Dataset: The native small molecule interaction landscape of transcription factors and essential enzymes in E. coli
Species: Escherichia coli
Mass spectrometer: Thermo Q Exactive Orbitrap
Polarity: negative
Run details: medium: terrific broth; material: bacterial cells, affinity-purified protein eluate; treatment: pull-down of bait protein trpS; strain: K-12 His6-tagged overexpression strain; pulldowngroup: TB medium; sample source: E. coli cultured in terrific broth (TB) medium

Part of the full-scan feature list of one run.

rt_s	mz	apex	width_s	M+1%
194	166.086	1.3e4	8	-
196	281.160	1.5e4	91	-
197	245.066	1.3e4	37	-
197	120.080	1.1e4	22	-
197	148.039	1.1e4	41	-
198	186.084	1.5e4	40	-
198	356.000	1.3e4	12	-
198	134.023	1.2e4	10	-
198	186.120	1.2e4	8	-
199	158.089	2.3e4	292	-
199	1381.969	1.4e4	33	-
201	311.974	5.4e4	382	-
201	137.096	1.5e4	29	-
201	116.042	1.5e4	47	-
201	242.212	1.1e4	9	-
202	180.066	2.4e4	194	-
202	195.065	2.2e4	285	-
202	242.103	1.9e4	77	-
202	258.134	1.4e4	29	-
202	196.024	1.4e4	26	-
203	125.899	6.3e4	23	-
203	230.103	6.1e4	24	-
203	261.134	4.1e4	26	-
203	127.002	1.7e4	127	-
203	314.033	1.7e4	17	-
203	189.127	1.5e4	92	-
203	216.095	1.4e4	17	-
203	263.113	1.3e4	37	-
203	133.065	1.3e4	15	-
205	201.149	1.6e4	96	-
205	207.102	1.4e4	6	-
206	174.961	1.2e4	9	-
206	195.050	1.1e4	10	-
207	261.098	1.5e4	46	-
207	281.139	1.4e4	22	-
207	402.006	1.2e4	35	-
208	127.014	1.9e4	229	-
208	171.847	1.3e4	12	-
208	212.056	1.3e4	17	-
210	188.092	3.0e4	24	-
